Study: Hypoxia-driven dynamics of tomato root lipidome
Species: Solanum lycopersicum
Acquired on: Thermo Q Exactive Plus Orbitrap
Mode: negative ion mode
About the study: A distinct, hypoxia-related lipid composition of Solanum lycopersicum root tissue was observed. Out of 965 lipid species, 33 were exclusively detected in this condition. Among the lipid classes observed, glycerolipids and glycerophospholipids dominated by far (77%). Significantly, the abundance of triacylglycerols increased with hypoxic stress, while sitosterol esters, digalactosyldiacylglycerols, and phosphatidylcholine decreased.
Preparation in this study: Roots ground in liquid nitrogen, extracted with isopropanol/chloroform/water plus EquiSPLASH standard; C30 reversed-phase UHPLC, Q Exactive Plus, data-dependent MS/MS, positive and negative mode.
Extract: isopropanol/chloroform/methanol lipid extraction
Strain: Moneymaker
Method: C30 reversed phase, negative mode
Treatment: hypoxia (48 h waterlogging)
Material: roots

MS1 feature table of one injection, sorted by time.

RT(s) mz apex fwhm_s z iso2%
896 987.6260 2.8e5 8 1 17
896 112.9447 1.4e5 14 - -
896 248.9602 7.6e4 17 - -
896 113.0244 5.2e4 8 - -
898 804.5762 1.4e5 13 1 17
903 786.5291 5.1e5 13 1 13
903 443.3530 2.5e5 10 1 -
903 708.5457 1.9e5 11 - -
903 194.0350 7.4e4 377 - -
903 582.5102 5.0e4 11 - -
904 837.5733 1.8e5 10 1 17
904 614.5362 9.4e4 11 1 -
904 127.0387 8.9e4 13 - -
906 685.4813 4.7e5 25 1 10
906 117.9177 2.2e5 14 - -
906 180.9724 8.1e4 24 - -
906 682.5240 8.0e4 13 - -
908 145.0494 4.0e5 45 - -
908 142.9278 2.5e5 38 - -
908 112.9462 1.5e5 16 - -
908 799.5578 1.5e5 10 1 -
908 697.4814 1.2e5 24 1 -
908 341.8572 1.0e5 19 - -
908 183.8970 5.0e4 11 - -
909 118.9228 3.2e5 13 - -
909 597.1885 2.1e5 14 1 -
909 226.9780 2.0e5 13 - -
909 112.9800 1.8e5 22 - -
909 342.8549 1.6e5 15 - -
909 695.4659 8.7e4 25 - -
909 731.4870 7.1e4 22 1 -
909 128.9272 6.3e4 16 - -
909 213.9102 5.6e4 36 - -
909 206.8826 5.6e4 14 - -
911 156.9799 4.8e5 27 - -
911 133.9223 3.2e5 38 1 -
911 113.0230 2.4e5 41 - -
911 101.9323 2.3e5 35 - -
911 258.9007 2.0e5 13 - -
911 551.1985 1.5e5 25 1 -
911 162.8923 1.4e5 18 - -
911 221.8782 1.2e5 33 - -
911 437.2055 1.1e5 14 1 -
911 200.8581 1.1e5 11 - -
911 206.9720 1.0e5 25 - -
911 975.6259 7.6e4 10 1 -
911 160.9344 7.5e4 14 - -
911 261.9140 7.4e4 21 - -
911 160.9173 7.0e4 19 - -
911 303.8984 7.0e4 11 - -
911 199.8503 6.9e4 10 - -
911 111.0073 5.8e4 30 - -
911 190.9204 5.6e4 19 - -
911 583.1360 5.1e4 13 - -
911 711.4975 5.1e4 18 1 -
911 115.9596 5.0e4 24 - -
913 643.1784 1.8e5 13 1 18
913 112.9976 7.3e4 13 - -
913 407.1687 6.5e4 18 - -
913 158.8921 6.0e4 16 - -
913 680.5086 6.0e4 11 - -
913 102.9304 5.6e4 38 - -
916 519.4052 5.8e4 9 - -
917 612.5205 7.2e4 13 - -
919 877.4526 1.1e5 17 1 -
919 136.8904 6.6e4 35 - -
919 812.5804 5.1e4 12 1 -
920 828.4485 6.4e4 10 1 -
920 876.4540 5.8e4 14 - -
922 773.5336 2.3e5 12 1 16
923 951.5125 1.2e5 11 1 -
923 770.5347 7.2e4 14 1 -
924 567.3819 3.3e5 11 1 34
924 702.5082 1.8e5 12 1 -
924 778.5602 1.8e5 15 1 14
926 134.8934 2.1e5 33 - -
926 736.4921 5.1e4 11 - -
928 212.9102 5.6e5 11 - -
928 954.6592 1.6e5 9 1 22
928 766.5391 1.4e5 11 1 -
928 582.5102 1.3e5 11 1 -
928 937.6109 1.0e5 7 1 -
928 643.1782 9.3e4 8 - -
928 112.9975 8.4e4 14 - -
928 644.1812 6.4e4 9 - -
928 199.8504 5.1e4 8 - -
929 761.5337 5.3e5 11 1 13
929 226.9780 1.4e5 10 - -
931 112.9802 1.7e5 36 - -
931 127.0387 9.7e4 31 - -
931 867.5450 5.7e4 8 - -
936 842.5914 4.9e5 11 1 15
936 523.3556 1.1e5 9 1 23
939 953.5056 5.7e4 11 1 -
940 601.3432 3.4e5 11 1 66
942 788.5468 1.1e5 11 1 -
942 112.9976 7.7e4 12 - -
943 787.5503 1.1e5 11 - -
943 863.5652 7.1e4 10 1 -
944 825.5734 4.9e5 9 1 14
945 112.9802 2.1e5 40 - -
947 112.9457 1.5e5 9 - -
948 551.1985 3.0e5 42 1 -
949 111.0073 5.4e4 16 - -
951 112.9975 7.4e4 5 - -
951 154.9730 5.0e4 17 - -
952 146.9224 2.6e5 135 1 -
952 180.9724 1.6e5 43 - -
953 112.9893 1.3e5 33 - -
953 979.5211 5.4e4 12 1 -
956 989.6415 2.9e5 10 1 24
956 112.9447 1.9e5 33 - -
956 113.0241 8.8e4 11 - -
956 112.9976 7.8e4 17 - -
958 812.5448 3.7e5 14 1 -
958 690.5080 2.4e5 11 1 -
958 111.0073 5.5e4 19 - -
959 749.5337 4.1e5 11 1 15
959 173.9252 1.8e5 49 - -
959 127.0387 1.0e5 22 - -
959 206.8826 7.8e4 19 - -
959 189.8881 7.1e4 16 - -
959 158.8920 7.1e4 15 - -
959 673.4812 7.0e4 24 - -
961 189.9203 4.8e5 31 - -
961 101.9323 3.3e5 17 - -
961 220.8769 2.4e5 17 - -
961 162.8923 2.1e5 19 1 39
961 206.9720 1.5e5 32 - -
961 224.8797 1.5e5 17 - -
961 112.9463 1.1e5 11 - -
961 213.9102 9.9e4 14 - -
961 101.9400 9.8e4 16 - -
961 261.9140 9.4e4 20 - -
961 407.1686 8.7e4 17 1 -
961 115.9231 6.2e4 8 - -
961 128.9272 6.1e4 17 - -
961 336.8557 6.0e4 11 - -
961 159.0390 5.9e4 14 - -
961 842.5910 5.4e4 11 - -
961 190.9203 5.3e4 17 - -
963 113.9248 4.6e5 17 - -
963 222.8777 3.9e5 17 - -
963 226.9780 3.4e5 13 - -
963 145.9300 2.9e5 19 - -
963 258.9007 2.8e5 11 - -
963 342.8549 2.5e5 27 - -
963 134.8933 2.2e5 13 - -
963 216.8790 2.2e5 19 - -
963 131.9143 1.5e5 16 1 -
963 130.9277 1.5e5 16 - -
963 200.8581 1.5e5 10 - -
963 218.8773 1.4e5 19 - -
963 221.8782 1.3e5 19 - -
963 160.8915 1.3e5 22 - -
963 156.8937 1.1e5 21 - -
963 199.8503 1.1e5 11 - -
963 134.9205 1.1e5 14 - -
963 188.8869 9.9e4 18 - -
963 303.8984 9.7e4 11 1 -
963 160.9344 8.5e4 13 - -
963 183.8970 8.1e4 14 - -
963 101.9227 7.8e4 16 - -
963 102.9304 7.2e4 16 - -
963 259.9007 6.6e4 8 - -
963 186.8871 6.3e4 21 - -
963 203.8831 6.2e4 16 - -
963 210.9159 6.1e4 14 - -
963 136.8904 5.7e4 14 - -
963 828.5753 5.7e4 13 1 -
963 322.7976 5.3e4 10 - -
963 157.8998 5.1e4 8 - -
964 156.9799 5.0e5 16 - -
964 133.9223 3.8e5 16 1 -
964 142.9278 3.2e5 16 - -
964 117.9177 2.9e5 16 - -
964 114.9327 2.9e5 16 - -
964 100.9245 2.8e5 13 - -
964 219.8781 2.3e5 20 - -
964 190.8875 1.5e5 21 - -
964 643.1784 1.5e5 14 1 22
964 332.8265 1.3e5 13 - -
964 187.8879 9.8e4 17 - -
964 770.5700 8.7e4 10 1 -
964 160.9173 8.5e4 13 - -
964 161.8929 7.7e4 16 - -
964 158.9675 6.8e4 18 - -
964 115.9597 6.1e4 13 - -
964 158.9689 5.7e4 10 - -
964 160.9900 5.0e4 18 - -
966 341.8572 1.9e5 28 - -
966 159.8928 1.4e5 19 - -
966 184.8889 8.2e4 21 - -
966 257.9084 7.9e4 31 - -
966 343.8522 6.7e4 29 - -
966 115.9235 6.0e4 22 - -
967 597.1885 2.5e5 21 1 15
967 583.1363 6.7e4 17 - -
969 792.5759 5.1e5 11 1 13
969 754.5391 3.2e5 11 1 -
